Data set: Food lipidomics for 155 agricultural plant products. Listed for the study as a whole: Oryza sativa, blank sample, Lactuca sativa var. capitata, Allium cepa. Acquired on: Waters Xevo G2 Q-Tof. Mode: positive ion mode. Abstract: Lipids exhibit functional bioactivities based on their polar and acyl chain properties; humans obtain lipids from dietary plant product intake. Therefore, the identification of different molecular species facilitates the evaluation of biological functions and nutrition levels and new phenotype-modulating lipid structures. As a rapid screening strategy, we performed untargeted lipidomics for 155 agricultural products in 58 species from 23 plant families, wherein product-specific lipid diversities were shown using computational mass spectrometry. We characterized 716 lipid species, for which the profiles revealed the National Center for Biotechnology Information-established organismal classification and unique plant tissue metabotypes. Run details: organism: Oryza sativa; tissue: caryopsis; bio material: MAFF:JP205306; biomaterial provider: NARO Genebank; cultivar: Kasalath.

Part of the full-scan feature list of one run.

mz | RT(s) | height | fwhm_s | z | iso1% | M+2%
209.1178 | 361 | 7.2e2 | 11 | - | - | -
863.6046 | 361 | 7.1e2 | 2 | - | - | -
740.6417 | 361 | 1.6e3 | 5 | 1 | 63 | -
766.6241 | 361 | 7.3e2 | 3 | - | - | -
226.1797 | 361 | 6.7e2 | 2 | - | - | -
215.1282 | 361 | 6.6e2 | 6 | - | - | -
848.6429 | 362 | 1.3e3 | 5 | - | - | -
859.6360 | 362 | 1.1e3 | 5 | - | - | -
845.6843 | 362 | 8.6e2 | 4 | - | - | -
185.1184 | 362 | 8.3e2 | 3 | - | - | -
655.5792 | 362 | 7.9e2 | 5 | - | - | -
427.3795 | 362 | 1.7e3 | 9 | - | - | -
318.1909 | 362 | 7.7e2 | 5 | - | - | -
260.1474 | 362 | 7.6e2 | 4 | - | - | -
267.1628 | 362 | 7.1e2 | 3 | - | - | -
119.0896 | 362 | 6.5e2 | 3 | - | - | -
309.2349 | 362 | 6.0e2 | 2 | - | - | -
444.4067 | 362 | 5.9e2 | 6 | - | - | -
101.0585 | 362 | 5.9e2 | 2 | - | - | -
239.1239 | 362 | 7.3e2 | 3 | - | - | -
261.1515 | 362 | 6.9e2 | 2 | - | - | -
848.6251 | 362 | 7.4e2 | 5 | - | - | -
428.3765 | 363 | 6.8e2 | 11 | - | - | -
155.1064 | 363 | 7.3e2 | 9 | - | - | -
171.1503 | 364 | 1.2e3 | 7 | - | - | -
828.6409 | 364 | 1.0e3 | 9 | - | - | -
171.1017 | 364 | 8.0e2 | 5 | - | - | -
151.0954 | 364 | 6.8e2 | 7 | - | - | -
193.1229 | 364 | 6.3e2 | 8 | - | - | -
115.0761 | 364 | 6.2e2 | 3 | - | - | -
690.6545 | 365 | 1.1e3 | 6 | - | - | -
722.6022 | 365 | 9.6e2 | 6 | 1 | 55 | -
686.6328 | 365 | 9.2e2 | 6 | - | - | -
255.1592 | 365 | 8.1e2 | 11 | - | - | -
835.6406 | 365 | 7.7e2 | 5 | - | - | -
199.0944 | 365 | 6.2e2 | 7 | - | - | -
682.6138 | 366 | 1.2e3 | 6 | - | - | -
144.9806 | 366 | 7.9e2 | 4 | - | - | -
710.6361 | 366 | 6.0e2 | 5 | - | - | -
758.2184 | 367 | 1.1e3 | 4 | - | - | -
201.1123 | 367 | 7.7e2 | 20 | - | - | -
760.2145 | 367 | 7.6e2 | 4 | - | - | -
187.0973 | 368 | 9.7e2 | 6 | - | - | -
114.0914 | 368 | 9.3e2 | 3 | - | - | -
871.6883 | 368 | 7.3e2 | 5 | - | - | -
195.1344 | 368 | 6.7e2 | 9 | - | - | -
826.7126 | 368 | 5.9e2 | 4 | - | - | -
183.1021 | 369 | 1.6e3 | 21 | - | - | -
671.5526 | 369 | 8.3e2 | 5 | - | - | -
139.0468 | 369 | 7.1e2 | 9 | - | - | -
626.5870 | 369 | 1.4e3 | 4 | - | - | -
696.6540 | 369 | 1.2e3 | 5 | - | - | -
280.1619 | 369 | 9.9e2 | 4 | - | - | -
399.3485 | 369 | 9.5e2 | 11 | - | - | -
371.3097 | 369 | 9.0e2 | 11 | - | - | -
928.7526 | 369 | 9.0e2 | 9 | - | - | -
833.6801 | 369 | 6.9e2 | 6 | 1 | 45 | -
251.1839 | 369 | 1.7e3 | 15 | - | - | -
870.6966 | 369 | 1.4e3 | 3 | - | - | -
449.3379 | 369 | 9.1e2 | 10 | - | - | -
213.1097 | 369 | 9.0e2 | 4 | - | - | -
854.7025 | 370 | 1.3e3 | 6 | - | - | -
728.6691 | 370 | 1.1e3 | 3 | - | - | -
804.6692 | 370 | 8.2e2 | 11 | - | - | -
245.1399 | 370 | 6.4e2 | 10 | - | - | -
904.7642 | 370 | 1.4e3 | 4 | - | - | -
420.3147 | 370 | 1.3e3 | 6 | - | - | -
205.0830 | 370 | 1.1e3 | 3 | - | - | -
246.1720 | 370 | 6.1e2 | 7 | - | - | -
794.6787 | 371 | 1.1e3 | 3 | - | - | -
605.5473 | 371 | 1.0e3 | 5 | - | - | -
309.2265 | 371 | 9.5e2 | 2 | - | - | -
209.1138 | 371 | 5.9e2 | 3 | - | - | -
251.1896 | 372 | 1.3e3 | 4 | - | - | -
155.1093 | 372 | 8.7e2 | 7 | - | - | -
559.4755 | 372 | 7.7e2 | 3 | - | - | -
188.9619 | 372 | 1.5e3 | 2 | - | - | -
157.0880 | 372 | 1.1e3 | 2 | - | - | -
199.0949 | 372 | 6.2e2 | 3 | - | - | -
601.5781 | 372 | 9.0e2 | 2 | - | - | -
193.1465 | 372 | 8.6e2 | 3 | - | - | -
171.1406 | 372 | 8.5e2 | 3 | - | - | -
828.6607 | 372 | 6.4e2 | 3 | - | - | -
829.6659 | 372 | 6.1e2 | 5 | - | - | -
600.5640 | 373 | 1.4e3 | 3 | - | - | -
930.7729 | 373 | 1.4e3 | 5 | - | - | -
190.9520 | 373 | 1.2e3 | 3 | - | - | -
904.7489 | 373 | 8.6e2 | 9 | - | - | -
229.1418 | 373 | 8.4e2 | 7 | - | - | -
211.0980 | 373 | 7.5e2 | 7 | - | - | -
209.1181 | 373 | 6.3e2 | 2 | - | - | -
179.1096 | 373 | 5.9e2 | 6 | - | - | -
253.1449 | 373 | 9.7e2 | 6 | - | - | -
399.3415 | 373 | 9.0e2 | 7 | 1 | 37 | -
218.1397 | 373 | 8.4e2 | 2 | - | - | -
863.6725 | 373 | 8.2e2 | 3 | - | - | -
517.3074 | 373 | 8.2e2 | 5 | - | - | -
834.7044 | 373 | 7.0e2 | 3 | - | - | -
205.0882 | 373 | 6.9e2 | 4 | - | - | -
199.1001 | 373 | 5.9e2 | 3 | - | - | -
